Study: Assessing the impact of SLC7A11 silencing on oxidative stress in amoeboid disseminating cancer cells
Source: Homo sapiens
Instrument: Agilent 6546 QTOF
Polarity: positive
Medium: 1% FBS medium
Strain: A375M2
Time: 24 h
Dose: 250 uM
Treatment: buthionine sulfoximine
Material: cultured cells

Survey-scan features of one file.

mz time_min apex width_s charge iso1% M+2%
182.108 9.72 8.4e3 7 - - -
537.229 9.72 8.3e3 5 - - -
794.073 9.72 6.8e3 11 1 32 -
202.052 9.72 6.0e3 4 - - -
339.025 9.72 5.8e3 5 - - -
267.078 9.72 5.5e3 10 - - -
158.027 9.72 5.4e3 7 - - -
516.299 9.73 2.7e4 5 1 24 -
633.464 9.73 7.6e3 6 1 44 -
778.109 9.73 6.6e3 11 - - -
499.271 9.73 6.1e3 5 - - -
289.174 9.75 3.1e4 8 1 19 -
201.195 9.75 2.8e4 5 - - -
156.137 9.75 2.7e4 5 - - -
446.236 9.75 2.0e4 6 1 23 -
243.169 9.75 1.9e4 8 1 25 -
250.179 9.75 1.5e4 5 - - -
257.098 9.75 1.5e4 5 - - -
298.569 9.75 1.4e4 11 2 39 -
216.122 9.75 1.2e4 9 - - -
480.279 9.75 8.8e3 4 - - -
291.094 9.75 8.1e3 5 - - -
100.075 9.75 7.1e3 13 - - -
541.280 9.75 6.9e3 7 1 30 -
562.066 9.77 1.4e4 12 1 31 -
214.927 9.77 1.3e4 23 - - -
477.228 9.77 1.3e4 5 - - -
386.105 9.77 1.0e4 13 - - -
602.147 9.77 9.0e3 11 - - -
230.889 9.77 6.3e3 90 - - -
738.028 9.77 5.8e3 11 - - -
261.089 9.77 5.6e3 6 - - -
1040.583 9.77 5.2e3 7 1 58 -
451.212 9.78 3.2e4 5 1 23 -
147.091 9.78 7.2e3 5 - - -
311.065 9.78 6.5e3 6 - - -
319.172 9.80 9.1e3 4 - - -
715.367 9.80 7.1e3 10 1 49 -
743.427 9.82 1.4e4 7 1 54 -
350.205 9.82 8.5e3 6 - - -
490.262 9.82 5.3e3 5 - - -
655.393 9.82 5.1e3 18 - - -
497.233 9.83 3.0e4 5 1 22 11
459.277 9.83 2.4e4 5 1 29 -
289.160 9.83 1.2e4 13 - - -
360.236 9.83 6.7e3 7 - - -
228.923 9.83 6.1e3 119 - - -
549.246 9.83 5.9e3 4 - - -
239.966 9.85 1.2e4 137 - - -
196.916 9.85 1.1e4 34 - - -
200.928 9.85 9.5e3 102 - - -
118.122 9.85 5.2e3 4 - - -
246.933 9.87 1.9e4 116 - - -
609.306 9.87 1.3e4 5 1 32 -
521.305 9.87 5.8e3 7 1 50 -
640.888 9.87 5.0e3 4 - - -
118.946 9.88 6.6e3 38 - - -
560.325 9.90 3.4e4 6 1 30 -
218.939 9.90 2.2e4 107 - - -
402.210 9.90 1.1e4 4 - - -
356.144 9.90 6.4e3 4 - - -
180.071 9.92 1.7e4 40 - - -
581.253 9.92 1.4e4 6 1 36 -
640.891 9.92 9.0e3 8 2 52 -
759.394 9.92 6.9e3 12 - - -
619.411 9.92 6.5e3 5 - - -
126.127 9.92 6.2e3 22 - - -
491.122 9.92 6.1e3 4 - - -
543.298 9.92 5.8e3 5 - - -
585.306 9.92 5.7e3 10 - - -
513.806 9.93 1.4e4 10 2 55 -
374.215 9.93 6.2e3 5 - - -
195.111 9.95 1.2e4 8 - - -
298.138 9.95 7.2e3 4 - - -
118.927 9.95 5.8e3 136 - - -
158.080 9.97 9.0e3 5 - - -
640.389 9.97 7.4e3 16 - - -
102.942 9.97 6.8e3 46 - - -
495.239 9.98 2.7e4 5 1 32 -
521.254 9.98 1.8e4 5 1 25 -
302.890 9.98 9.0e3 92 - - -
176.979 9.98 7.9e3 12 - - -
158.968 9.98 6.7e3 43 - - -
106.086 10.00 1.2e4 4 - - -
303.140 10.00 1.2e4 6 - - -
171.098 10.00 8.3e3 9 - - -
248.220 10.00 6.0e3 4 - - -
121.050 10.00 5.6e3 54 - - -
269.111 10.00 5.5e3 4 - - -
541.259 10.02 2.7e4 5 1 27 16
242.174 10.02 2.5e4 5 - - -
503.303 10.02 2.0e4 5 1 29 -
653.332 10.02 1.2e4 5 - - -
593.272 10.02 7.8e3 5 - - -
348.115 10.02 5.3e3 4 - - -
334.220 10.03 3.1e4 5 1 19 -
498.800 10.03 1.8e4 6 2 68 -
996.595 10.03 1.3e4 6 1 61 21
352.209 10.03 6.6e3 4 - - -
703.410 10.05 2.2e4 5 1 43 14
558.183 10.05 1.8e4 5 - - -
169.096 10.05 1.2e4 5 - - -
117.930 10.05 1.1e4 67 - - -
216.122 10.05 8.7e3 5 - - -
803.421 10.05 8.2e3 12 1 45 -
504.242 10.05 7.4e3 5 - - -
251.099 10.05 7.0e3 6 - - -
110.008 10.05 6.2e3 120 - - -
757.407 10.07 1.4e4 8 1 45 -
413.205 10.07 8.7e3 9 2 47 -
103.955 10.08 1.9e4 24 - - -
625.279 10.08 1.7e4 5 1 29 -
288.178 10.08 9.5e3 4 - - -
587.324 10.08 7.5e3 5 - - -
316.148 10.10 1.4e4 5 2 40 -
146.972 10.10 8.9e3 21 - - -
333.186 10.10 8.2e3 10 - - -
370.159 10.12 1.7e4 4 - - -
105.953 10.12 1.0e4 23 - - -
195.112 10.12 9.2e3 8 - - -
396.884 10.12 5.7e3 7 - - -
304.210 10.13 5.8e3 4 - - -
333.146 10.15 2.2e4 5 1 25 -
435.218 10.15 1.5e4 8 2 28 -
491.124 10.15 1.0e4 4 - - -
202.085 10.15 6.1e3 4 - - -
355.128 10.15 6.1e3 4 - - -
360.174 10.15 6.1e3 5 - - -
301.124 10.15 5.5e3 11 - - -
565.280 10.17 2.0e4 6 1 33 -
539.264 10.17 1.9e4 6 1 29 -
489.014 10.17 1.4e4 6 - - -
847.447 10.17 1.3e4 11 1 50 -
697.357 10.17 1.2e4 5 1 40 -
510.995 10.17 7.9e3 4 - - -
202.106 10.17 7.1e3 7 - - -
534.308 10.17 6.3e3 4 - - -
337.026 10.17 5.2e3 5 - - -
585.285 10.19 3.0e4 4 1 27 13
133.031 10.19 2.5e4 5 - - -
319.068 10.19 2.0e4 5 - - -
547.328 10.19 1.7e4 5 1 31 -
296.150 10.19 1.0e4 4 2 29 -
227.101 10.19 9.8e3 6 - - -
637.297 10.19 7.4e3 4 - - -
199.107 10.19 7.1e3 4 - - -
247.109 10.19 6.3e3 4 - - -
377.177 10.19 5.4e3 7 - - -
313.052 10.19 5.4e3 4 - - -
491.297 10.20 5.6e3 4 - - -
453.341 10.22 1.6e4 7 1 37 -
392.146 10.22 7.0e3 5 - - -
414.128 10.24 2.4e4 5 1 23 -
669.306 10.24 1.7e4 5 1 30 -
631.350 10.24 7.8e3 5 - - -
290.137 10.24 7.6e3 5 - - -
892.469 10.24 5.7e3 9 1 61 -
169.096 10.25 3.3e4 5 1 12 -
112.111 10.25 2.4e4 5 - - -
113.070 10.25 1.9e4 5 - - -
183.148 10.25 1.9e4 5 - - -
144.065 10.25 1.8e4 5 - - -
290.194 10.25 1.6e4 5 - - -
169.132 10.25 1.5e4 5 - - -
493.039 10.25 1.5e4 6 - - -
158.116 10.25 1.3e4 5 - - -
125.070 10.25 1.2e4 5 - - -
183.111 10.25 9.8e3 5 - - -
457.070 10.25 9.6e3 5 - - -
251.101 10.25 8.5e3 4 - - -
325.122 10.25 8.1e3 5 - - -
515.020 10.25 7.5e3 5 - - -
509.005 10.25 6.8e3 5 - - -
141.065 10.25 6.7e3 5 - - -
551.236 10.25 6.3e3 4 - - -
891.473 10.27 2.0e4 8 1 39 18
295.095 10.27 1.7e4 5 - - -
190.179 10.27 1.3e4 5 - - -
647.021 10.27 1.0e4 5 - - -
669.003 10.27 9.1e3 5 - - -
138.090 10.27 7.6e3 5 - - -
455.081 10.27 7.6e3 5 - - -
374.915 10.27 7.5e3 89 - - -
499.056 10.27 6.7e3 5 - - -
886.519 10.27 6.1e3 5 1 50 -
690.982 10.27 5.7e3 4 - - -
363.082 10.27 5.5e3 5 - - -
355.128 10.29 9.9e3 8 - - -
406.277 10.29 9.7e3 5 - - -
741.384 10.29 8.9e3 6 - - -
426.128 10.29 6.0e3 4 - - -
333.146 10.30 2.6e4 8 1 21 -
457.230 10.30 1.6e4 10 2 42 -
347.165 10.30 1.6e4 6 - - -
952.519 10.30 1.3e4 7 - - -
743.428 10.30 1.1e4 10 1 47 -
1071.703 10.30 7.7e3 7 - - -
857.167 10.30 7.7e3 9 - - -
372.218 10.30 7.4e3 6 2 55 -
979.522 10.30 7.0e3 7 - - -
781.608 10.30 6.4e3 4 - - -
629.311 10.32 2.4e4 5 1 27 -
609.305 10.32 2.3e4 6 1 42 -
103.955 10.32 1.9e4 16 - - -
583.291 10.32 1.5e4 6 1 24 -
857.466 10.32 1.4e4 10 - - -
857.567 10.32 1.2e4 9 - - -
857.365 10.32 1.1e4 8 - - -
591.354 10.32 1.0e4 5 - - -
194.077 10.32 7.4e3 4 - - -
1071.580 10.32 7.2e3 16 - - -
1071.335 10.32 7.1e3 6 - - -
714.890 10.32 6.8e3 5 - - -
779.608 10.34 1.5e4 9 - - -
779.699 10.34 1.3e4 6 - - -
857.266 10.34 9.3e3 11 2 77 -
779.425 10.34 9.2e3 10 - - -
779.789 10.34 8.4e3 9 - - -
952.847 10.34 7.7e3 7 - - -
714.808 10.34 7.1e3 7 - - -
714.726 10.34 6.9e3 8 - - -
779.330 10.34 6.9e3 11 - - -
779.882 10.34 6.3e3 12 - - -
779.339 10.34 6.2e3 6 - - -
857.866 10.34 5.5e3 8 - - -
377.212 10.34 5.0e3 8 - - -
479.243 10.35 3.2e4 8 2 43 -
935.498 10.35 1.8e4 8 1 56 21
779.516 10.35 1.2e4 11 - - -
195.112 10.35 1.0e4 5 - - -
952.408 10.35 9.3e3 9 3 121 -
857.667 10.35 9.0e3 8 - - -
952.627 10.35 8.4e3 11 - - -
859.464 10.35 7.9e3 6 - - -
952.861 10.35 7.1e3 6 - - -
1071.451 10.35 6.8e3 14 - - -
312.153 10.35 6.2e3 4 - - -
575.127 10.35 5.6e3 4 - - -
1071.464 10.35 5.4e3 6 - - -
779.974 10.35 5.3e3 9 - - -
476.765 10.35 5.0e3 10 - - -
713.331 10.37 1.4e4 5 1 45 -
869.769 10.37 8.8e3 6 - - -
714.642 10.37 8.0e3 10 - - -
857.675 10.37 7.9e3 7 - - -
565.280 10.37 7.1e3 12 - - -
859.563 10.37 6.8e3 9 - - -
714.560 10.37 6.7e3 9 - - -
468.253 10.37 6.4e3 8 - - -
790.795 10.37 5.6e3 11 - - -
675.376 10.37 5.6e3 5 - - -
210.109 10.39 1.6e4 4 - - -
109.942 10.39 8.4e3 108 - - -
870.071 10.39 7.3e3 8 - - -
952.507 10.39 7.2e3 7 - - -
372.151 10.39 7.1e3 4 - - -
869.869 10.39 6.7e3 13 - - -
791.067 10.39 6.0e3 12 - - -
952.400 10.39 5.3e3 14 - - -
1087.083 10.39 5.3e3 15 - - -
954.958 10.39 5.3e3 8 - - -
521.253 10.39 5.2e3 15 - - -
229.153 10.40 3.2e4 5 - - -
113.070 10.40 3.1e4 5 - - -
471.058 10.40 3.0e4 5 - - -
245.134 10.40 2.9e4 5 - - -
127.086 10.40 2.7e4 5 - - -
112.111 10.40 1.8e4 4 - - -
493.039 10.40 1.5e4 5 - - -
144.065 10.40 1.5e4 5 - - -
158.116 10.40 1.2e4 5 - - -
475.233 10.40 1.2e4 8 - - -
183.148 10.40 1.1e4 5 - - -
141.101 10.40 9.5e3 4 - - -
647.021 10.40 9.3e3 5 - - -
404.199 10.40 8.1e3 5 - - -
457.069 10.40 7.5e3 4 - - -
785.410 10.40 6.8e3 5 - - -
515.021 10.40 6.2e3 5 - - -
690.982 10.40 6.1e3 4 - - -
455.081 10.40 5.9e3 4 - - -
499.055 10.40 5.2e3 5 - - -
204.038 10.40 5.1e3 18 - - -
173.106 10.42 1.2e4 5 - - -
421.202 10.42 6.8e3 4 - - -
110.974 10.42 6.4e3 4 - - -
325.122 10.42 6.3e3 5 - - -
363.081 10.42 6.1e3 5 - - -
509.005 10.42 6.0e3 5 - - -
779.522 10.42 5.6e3 10 - - -
966.517 10.42 5.2e3 12 - - -
341.100 10.42 5.2e3 5 - - -
979.524 10.44 2.4e4 6 1 51 18
498.779 10.44 1.2e4 8 2 48 -
357.212 10.44 9.1e3 4 - - -
490.265 10.44 7.9e3 5 2 56 -
840.926 10.44 7.2e3 6 - - -
1067.569 10.44 6.3e3 8 - - -
790.882 10.44 5.5e3 16 - - -
635.381 10.45 7.7e3 4 - - -
627.316 10.45 7.7e3 6 - - -
327.204 10.45 5.8e3 4 - - -
869.972 10.45 5.4e3 11 - - -
542.804 10.45 5.4e3 5 - - -
673.337 10.47 2.4e4 5 1 31 -
653.332 10.47 2.0e4 6 1 29 -
453.341 10.47 1.7e4 6 1 31 -
545.782 10.47 1.2e4 6 - - -
126.936 10.47 1.0e4 24 - - -
491.297 10.47 6.7e3 5 - - -
725.347 10.47 5.7e3 4 - - -
333.146 10.49 1.8e4 5 - - -
456.825 10.49 1.4e4 21 - - -
371.195 10.49 6.8e3 4 - - -
320.850 10.49 5.8e3 8 - - -
654.767 10.49 5.7e3 26 - - -
218.909 10.49 5.5e3 118 - - -
412.861 10.50 3.2e4 69 - - -
102.925 10.50 2.8e4 126 - - -
198.939 10.50 2.3e4 78 1 17 -
434.843 10.50 2.0e4 24 - - -
757.357 10.50 1.8e4 5 1 45 -
298.869 10.50 1.4e4 36 - - -
242.032 10.50 1.0e4 9 - - -
372.869 10.50 7.3e3 86 - - -
648.747 10.50 6.8e3 11 - - -
318.225 10.50 6.2e3 9 - - -
390.173 10.50 5.4e3 4 - - -
158.080 10.52 2.9e4 6 - - -
130.085 10.52 2.5e4 6 - - -
588.406 10.52 2.4e4 5 1 38 -
428.827 10.52 2.3e4 78 - - -
116.941 10.52 2.2e4 139 - - -
180.929 10.52 2.0e4 124 - - -
1023.550 10.52 1.8e4 7 1 46 20
376.891 10.52 1.5e4 84 - - -
610.805 10.52 1.1e4 17 - - -
136.930 10.52 9.6e3 24 - - -
258.880 10.52 9.6e3 33 - - -
426.212 10.52 8.9e3 4 - - -
282.891 10.52 8.2e3 36 - - -
278.905 10.52 7.9e3 78 - - -
632.786 10.52 7.5e3 32 - - -
371.989 10.52 7.5e3 7 - - -
318.140 10.52 7.3e3 4 - - -
604.790 10.52 7.2e3 87 - - -
531.256 10.52 6.9e3 5 - - -
626.768 10.52 6.6e3 30 - - -
394.851 10.52 6.4e3 18 - - -
590.801 10.52 6.0e3 25 - - -
829.434 10.52 5.8e3 4 - - -
552.854 10.52 5.7e3 35 - - -
224.905 10.52 5.6e3 39 - - -
282.903 10.52 5.3e3 48 - - -
391.192 10.54 2.5e4 6 1 30 -
460.251 10.54 1.5e4 5 - - -
374.903 10.54 1.4e4 82 - - -
566.842 10.54 1.2e4 94 - - -
140.949 10.54 1.1e4 81 - - -
450.808 10.54 1.0e4 23 - - -
226.054 10.54 9.8e3 8 - - -
158.968 10.54 7.7e3 62 - - -
414.839 10.54 7.1e3 78 - - -
352.933 10.54 5.2e3 103 - - -
218.888 10.55 9.9e3 41 - - -
304.885 10.55 8.7e3 27 - - -
520.792 10.55 8.0e3 10 - - -
264.897 10.55 7.7e3 26 - - -
999.057 10.55 5.6e3 7 - - -
717.363 10.57 1.4e4 5 - - -
1141.639 10.57 1.1e4 8 - - -
351.198 10.57 9.1e3 5 - - -
1065.598 10.57 8.9e3 8 - - -
414.128 10.57 8.3e3 6 - - -
999.129 10.57 7.1e3 10 - - -
1141.778 10.57 6.3e3 17 - - -
999.314 10.57 6.1e3 5 - - -
1077.469 10.57 5.8e3 5 - - -
1141.790 10.57 5.4e3 11 - - -
940.293 10.57 5.2e3 6 - - -
323.158 10.57 5.1e3 4 - - -
1065.614 10.59 8.3e3 9 - - -
303.176 10.59 7.1e3 13 - - -
999.000 10.59 6.9e3 10 - - -
1073.936 10.59 6.8e3 13 - - -
1141.711 10.59 6.3e3 7 - - -
1141.567 10.59 5.8e3 8 - - -
671.342 10.59 5.6e3 8 - - -
542.805 10.60 2.6e4 7 2 48 -
393.208 10.60 2.3e4 7 2 39 -
780.454 10.60 2.2e4 5 1 50 -
1067.576 10.60 2.1e4 6 1 67 -
697.358 10.60 1.5e4 5 1 39 -
801.383 10.60 8.7e3 4 - - -
553.270 10.60 7.6e3 9 2 60 -
1065.540 10.60 7.4e3 6 - - -
1065.468 10.60 6.7e3 17 - - -
1150.570 10.60 6.2e3 19 - - -
261.129 10.60 6.1e3 129 - - -
1065.394 10.60 5.6e3 8 3 127 -
